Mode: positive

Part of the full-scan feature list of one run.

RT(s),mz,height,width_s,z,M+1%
164,173.125,3.4e1,4,-,-
164,331.182,1.5e1,6,-,-
166,130.967,4.1e1,4,-,-
167,308.080,3.7e1,4,-,-
167,260.147,6.6e1,2,-,-
167,322.203,2.9e1,4,-,-
169,111.026,1.7e1,6,-,-
170,113.968,5.7e1,109,-,-
172,132.103,3.7e1,4,-,-
174,158.002,3.3e1,15,-,-
174,141.962,4.2e1,21,-,-
175,360.196,4.3e1,5,-,-
176,135.102,5.9e1,3,-,-
177,342.196,6.2e1,3,-,-
177,128.958,2.9e1,6,-,-
178,332.206,3.4e1,4,-,-
178,130.009,1.5e1,6,-,-
179,358.174,1.5e1,4,-,-
180,186.955,2.2e1,12,-,-
181,146.058,2.8e1,3,-,-
182,141.959,3.7e1,14,-,-
182,158.000,3.3e1,5,-,-
183,136.065,2.6e1,4,-,-
184,206.037,3.9e1,3,-,-
184,130.012,1.7e1,7,-,-
184,886.147,1.5e1,2,-,-
185,253.114,4.8e1,3,-,-
185,128.954,3.8e1,16,-,-
185,757.114,3.0e1,5,-,-
187,274.167,2.2e1,3,-,-
187,265.144,4.6e1,3,-,-
187,158.004,2.8e1,6,-,-
187,111.022,1.9e1,7,-,-
189,141.963,3.6e1,6,-,-
189,700.101,3.8e1,4,-,-
191,128.952,3.3e1,7,-,-
191,190.076,3.1e1,3,-,-
192,146.060,4.9e1,5,-,-
192,130.064,1.6e1,5,-,-
193,353.070,5.4e1,4,-,-
193,140.052,1.9e1,3,-,-
194,295.153,4.6e1,2,-,-
194,267.127,7.1e1,3,-,-
194,788.127,3.9e1,3,-,-
194,238.117,1.6e1,3,-,-
195,165.055,1.6e1,4,-,-
195,599.103,3.0e1,5,-,-
197,744.154,1.6e1,4,-,-
197,265.130,1.4e1,4,-,-
198,338.070,6.7e1,4,-,-
198,946.147,2.0e1,3,-,-
198,494.142,3.8e1,3,-,-
199,195.063,2.2e1,3,-,-
200,625.085,3.8e1,3,-,-
201,758.163,6.5e1,4,-,-
201,261.132,6.1e1,4,-,-
201,186.958,1.9e1,9,-,-
201,728.161,1.5e1,5,-,-
202,581.095,2.9e1,5,-,-
203,114.093,3.5e1,4,-,-
203,158.004,3.1e1,15,-,-
203,917.140,2.0e1,3,-,-
203,130.969,5.0e1,52,-,-
203,743.143,2.8e1,5,-,-
203,102.017,1.7e1,11,-,-
204,599.113,4.4e1,4,-,-
204,552.217,5.0e1,3,-,-
206,193.085,2.0e1,3,-,-
207,382.167,2.9e1,3,-,-
207,503.175,2.2e1,4,-,-
207,147.046,3.8e1,5,-,-
208,130.012,1.6e1,10,-,-
208,788.166,6.5e1,3,-,-
208,693.019,5.5e1,3,-,-
208,186.957,2.3e1,5,-,-
209,316.205,5.1e1,4,-,-
209,197.074,4.3e1,3,-,-
209,381.094,2.7e1,3,-,-
209,110.021,1.4e1,3,-,-
209,583.124,3.6e1,5,-,-
209,141.958,3.1e1,4,-,-
209,158.001,3.1e1,11,-,-
210,613.095,1.6e1,4,-,-
210,158.006,2.7e1,9,-,-
211,612.111,5.2e1,3,-,-
211,433.197,3.5e1,4,-,-
213,457.084,7.8e1,5,-,-
213,334.023,8.0e1,3,-,-
213,342.159,4.5e1,3,-,-
213,529.967,1.8e1,4,-,-
214,279.126,7.2e1,3,-,-
214,363.087,7.1e1,3,-,-
214,594.756,4.5e1,2,-,-
215,111.025,1.9e1,4,-,-
216,293.106,3.5e1,4,-,-
216,598.131,1.8e1,3,-,-
216,1214.087,6.1e1,3,-,-
216,1742.270,4.9e1,2,-,-
217,579.092,7.2e1,4,-,-
217,564.104,4.5e1,4,-,-
217,427.131,3.6e1,3,-,-
217,595.088,2.9e1,5,-,-
218,693.021,7.7e1,4,1,45
219,130.161,2.2e1,3,-,-
219,382.227,1.5e1,2,-,-
220,727.144,6.8e1,3,-,-
220,158.002,3.8e1,4,-,-
221,671.136,3.3e1,2,-,-
222,158.962,8.0e1,37,-,-
222,773.136,7.9e1,3,-,-
222,221.062,2.7e1,4,-,-
222,102.017,1.5e1,7,-,-
223,243.043,8.0e1,2,-,-
223,437.176,7.1e1,3,-,-
224,744.162,2.5e1,3,-,-
224,102.019,1.6e1,3,-,-
225,128.955,4.2e1,41,-,-
226,130.970,5.5e1,13,-,-
226,111.020,2.2e1,3,-,-
227,743.137,7.3e1,3,-,-
227,452.140,6.7e1,4,-,-
228,1214.082,7.3e1,4,-,-
228,293.106,7.2e1,3,-,-
228,1215.111,7.1e1,3,-,-
228,603.088,7.1e1,6,-,-
228,681.017,4.8e1,3,-,-
228,1742.265,4.7e1,3,-,-
229,608.059,6.3e1,6,2,60
229,757.134,2.3e1,3,-,-
229,675.037,2.1e1,2,-,-
229,634.514,1.6e1,4,-,-
229,676.034,1.5e1,4,-,-
230,177.050,3.5e1,4,-,-
230,728.151,5.3e1,4,-,-
231,473.222,2.7e1,3,-,-
231,263.131,1.9e1,5,-,-
231,635.018,5.6e1,2,-,-
231,1216.098,3.9e1,4,-,-
231,338.530,3.3e1,7,-,-
232,1741.265,8.0e1,3,-,-
232,207.137,4.6e1,3,-,-
232,423.132,1.8e1,4,-,-
232,1200.139,2.5e1,3,-,-
232,601.074,1.7e1,4,-,-
233,1198.093,4.4e1,2,-,-
233,111.024,2.1e1,10,-,-
233,601.060,1.8e1,5,-,-
233,341.127,3.6e1,3,-,-
233,588.096,2.7e1,3,-,-
233,330.540,1.6e1,2,-,-
234,141.963,2.7e1,12,-,-
235,524.121,4.9e1,4,-,-
235,1831.288,6.7e1,2,-,-
235,1276.114,4.6e1,3,-,-
235,663.016,1.9e1,4,-,-
236,633.089,7.3e1,2,-,-
236,447.063,4.1e1,4,-,-
237,675.736,2.4e1,5,-,-
238,640.728,4.9e1,2,-,-
238,423.145,3.2e1,2,-,-
238,177.054,2.3e1,3,-,-
240,111.022,2.2e1,7,-,-
240,186.958,2.1e1,7,-,-
242,442.093,5.1e1,3,-,-
242,443.109,2.2e1,2,-,-
243,272.103,7.6e1,4,-,-
244,433.088,5.6e1,5,-,-
244,452.200,8.0e1,3,-,-
244,956.049,6.8e1,3,-,-
244,548.113,5.1e1,2,-,-
245,1021.217,2.0e1,2,-,-
245,361.032,2.7e1,3,-,-
246,438.973,2.6e1,5,-,-
246,481.948,2.5e1,4,-,-
246,790.177,1.4e1,2,-,-
246,612.114,5.2e1,5,-,-
247,151.040,6.6e1,3,-,-
247,481.069,3.0e1,4,-,-
247,141.963,2.5e1,5,-,-
248,447.065,4.9e1,2,-,-
248,169.048,3.5e1,2,-,-
248,102.018,1.5e1,8,-,-
248,159.100,4.2e1,2,-,-
249,774.142,3.2e1,4,-,-
249,664.027,3.8e1,2,-,-
250,592.067,7.4e1,4,-,-
250,618.021,6.8e1,4,-,-
250,619.023,5.3e1,4,-,-
250,445.083,4.1e1,3,-,-
250,591.563,4.1e1,4,-,-
250,1750.184,1.8e1,2,-,-
250,1185.118,3.7e1,2,-,-
250,326.199,1.5e1,4,-,-
251,901.081,1.9e1,2,-,-
252,563.166,4.4e1,3,-,-
252,159.102,3.7e1,2,-,-
252,725.094,2.9e1,3,-,-
252,158.004,2.7e1,9,-,-
252,581.113,2.3e1,5,-,-
253,177.052,3.9e1,3,-,-
253,757.154,7.9e1,4,-,-
254,130.968,4.9e1,9,-,-
255,362.084,1.8e1,3,-,-
255,235.544,2.4e1,2,-,-
256,141.959,2.4e1,3,-,-
256,449.077,7.4e1,6,-,-
257,1213.182,7.1e1,3,-,-
257,1211.194,5.6e1,4,-,-
257,619.086,5.1e1,3,-,-
257,1190.204,3.9e1,3,-,-
258,1837.223,7.6e1,4,-,-
258,690.048,2.0e1,3,-,-
258,737.090,1.9e1,3,-,-
258,646.029,2.0e1,3,-,-
258,634.083,1.7e1,5,-,-
258,614.084,1.6e1,3,2,38
258,694.027,1.4e1,4,-,-
260,338.069,3.4e1,4,-,-
261,130.971,3.9e1,5,-,-
261,111.986,1.8e1,5,-,-
262,128.952,3.1e1,9,-,-
262,111.022,2.4e1,18,-,-
262,239.123,4.9e1,3,-,-
263,147.047,2.6e1,4,-,-
263,762.518,1.6e1,3,-,-
263,105.038,6.4e1,3,-,-
263,779.110,5.2e1,3,-,-
263,542.170,3.0e1,3,-,-
263,518.174,2.1e1,2,-,-
264,771.146,7.5e1,3,1,55
264,1544.230,4.1e1,2,-,-
265,791.147,6.3e1,5,-,-
265,841.045,4.9e1,4,-,-
265,1465.165,5.3e1,4,-,-
265,629.425,5.1e1,4,-,-
265,649.077,4.2e1,5,-,-
265,177.057,1.5e1,9,-,-
265,829.104,1.5e1,2,-,-
266,802.120,3.3e1,5,-,-
266,219.093,7.0e1,4,-,-
266,785.112,3.8e1,4,-,-
266,1247.213,1.7e1,3,-,-
267,141.959,3.0e1,14,-,-
268,580.132,2.7e1,6,-,-
268,346.213,2.0e1,4,-,-
269,737.343,4.5e1,5,-,-
269,593.116,4.1e1,5,-,-
269,235.174,2.0e1,4,-,-
269,496.183,8.1e1,3,-,-
269,611.112,5.1e1,7,-,-
269,209.074,2.4e1,6,-,-
270,736.683,6.0e1,4,-,-
270,772.146,5.7e1,3,-,-
270,130.969,5.1e1,8,-,-
271,128.952,3.3e1,4,-,-
271,597.141,3.1e1,5,-,-
271,715.080,6.8e1,4,-,-
271,112.020,1.9e1,12,-,-
274,130.971,4.6e1,10,-,-
275,788.138,5.9e1,4,-,-
276,113.968,5.5e1,25,-,-
276,158.004,3.1e1,23,-,-
276,565.110,2.4e1,3,-,-
277,186.952,2.6e1,8,-,-
277,578.109,2.5e1,4,-,-
278,363.124,6.4e1,3,-,-
278,356.208,5.3e1,3,-,-
278,130.010,1.6e1,12,-,-
279,110.022,1.7e1,7,-,-
279,137.063,4.2e1,3,-,-
279,186.958,2.5e1,8,-,-
280,137.059,6.2e1,4,-,-
280,559.120,4.7e1,4,-,-
281,344.239,3.4e1,2,-,-
282,540.203,5.8e1,4,-,-
282,289.973,2.8e1,4,-,-
283,584.184,4.5e1,3,-,-
283,533.172,4.5e1,4,-,-
285,657.152,1.5e1,4,-,-
285,578.119,2.4e1,7,-,-
285,130.010,1.6e1,4,-,-
286,344.241,4.8e1,4,-,-
286,361.138,3.0e1,3,-,-
286,479.094,3.8e1,3,-,-
287,343.103,1.9e1,3,-,-
287,802.176,5.3e1,4,-,-
287,787.145,4.3e1,3,-,-
287,596.130,4.2e1,4,-,-
287,355.109,1.6e1,2,-,-
288,128.955,5.9e1,38,-,-
288,186.954,2.8e1,4,-,-
288,765.339,1.4e1,3,-,-
289,757.143,2.2e1,5,-,-
289,207.065,6.4e1,4,-,-
289,596.113,3.4e1,5,-,-
289,578.115,2.9e1,4,-,-
290,758.290,6.1e1,3,-,-
290,823.132,7.1e1,3,-,-
290,854.060,5.7e1,4,-,-
290,758.624,4.1e1,2,-,-
291,374.981,5.3e1,5,-,-
291,833.132,3.7e1,3,-,-
291,763.131,3.6e1,5,-,-
291,856.053,3.5e1,3,-,-
291,1625.195,4.4e1,3,-,-
291,195.064,3.7e1,3,-,-
291,806.043,2.4e1,4,-,-
292,799.583,2.7e1,5,-,-
292,1511.268,6.4e1,3,1,75
292,1565.223,5.8e1,4,-,-
292,771.799,5.6e1,4,-,-
292,798.091,4.8e1,4,-,-
292,813.108,4.1e1,5,-,-
293,1594.184,7.8e1,3,1,95
293,914.056,2.0e1,3,-,-
293,826.061,6.3e1,3,-,-
294,770.140,8.1e1,4,-,-
294,785.137,4.3e1,4,-,-
294,341.117,1.8e1,3,-,-
295,405.059,1.9e1,3,-,-
295,469.014,1.6e1,4,-,-
296,677.147,7.4e1,3,-,-
296,321.050,2.3e1,3,-,-
297,111.022,3.3e1,31,-,-
297,186.953,2.7e1,11,-,-
297,366.176,1.9e1,3,-,-
297,110.022,1.6e1,8,-,-
297,624.229,3.1e1,8,-,-
297,339.060,2.2e1,5,-,-
298,355.105,7.8e1,6,-,-
298,579.131,6.9e1,3,-,-
298,331.138,4.9e1,3,-,-
298,581.111,3.5e1,4,-,-
298,158.004,3.3e1,24,-,-
298,111.986,1.8e1,5,-,-
298,495.098,5.2e1,3,-,-
299,102.017,1.9e1,5,-,-
299,113.969,4.7e1,6,-,-
301,141.960,3.7e1,6,-,-
302,642.144,5.9e1,3,-,-
302,419.106,1.7e1,3,-,-
302,209.150,5.6e1,4,1,20
302,371.180,4.6e1,4,-,-
302,701.115,4.2e1,3,-,-
303,493.101,4.7e1,5,1,36
303,111.989,1.8e1,6,-,-
303,331.064,5.0e1,3,-,-
303,677.120,2.4e1,2,-,-
303,112.022,2.0e1,12,-,-
303,110.020,1.5e1,3,-,-
304,130.014,1.6e1,3,-,-
304,610.148,5.3e1,4,-,-
306,425.168,2.6e1,3,-,-
306,307.088,5.0e1,3,-,-
306,401.136,3.0e1,3,-,-
307,442.200,5.8e1,3,-,-
307,351.056,3.8e1,4,-,-
307,177.050,2.2e1,5,-,-
308,141.961,3.6e1,15,-,-
308,133.105,2.9e1,3,-,-
310,655.140,5.8e1,3,-,-
311,641.143,2.9e1,2,-,-
311,336.169,2.6e1,4,-,-
311,800.097,1.9e1,4,-,-
312,341.119,3.2e1,5,-,-
312,607.114,3.0e1,4,-,-
312,112.022,1.6e1,4,-,-
312,503.161,5.5e1,3,-,-
313,786.142,3.5e1,2,-,-
313,655.149,2.6e1,3,-,-
313,357.115,5.7e1,3,-,-
314,191.141,7.5e1,3,-,-
314,393.176,5.7e1,4,-,-
314,401.136,4.3e1,3,-,-
314,743.178,2.9e1,3,-,-
315,123.048,3.0e1,4,-,-
315,802.169,2.5e1,2,-,-
315,235.011,2.2e1,2,-,-
315,110.022,1.7e1,11,-,-
315,891.110,5.6e1,5,-,-
315,186.955,2.5e1,8,-,-
315,787.154,2.1e1,3,-,-
316,158.002,3.5e1,4,-,-
316,538.214,1.4e1,3,-,-
317,1009.143,4.8e1,2,-,-
317,830.119,3.9e1,3,-,-
317,1007.147,3.2e1,3,-,-
318,592.017,5.9e1,2,-,-
318,1391.134,1.8e1,2,-,-
318,634.013,1.5e1,3,-,-
318,757.135,7.6e1,4,-,-
318,588.043,7.2e1,4,-,-
318,522.213,6.2e1,4,-,-
318,525.085,4.8e1,3,-,-
318,494.504,4.0e1,4,-,-
319,469.019,3.8e1,5,-,-
319,758.153,2.7e1,5,-,-
319,590.044,2.3e1,4,-,-
319,689.150,4.3e1,4,-,-
319,128.953,3.7e1,9,-,-
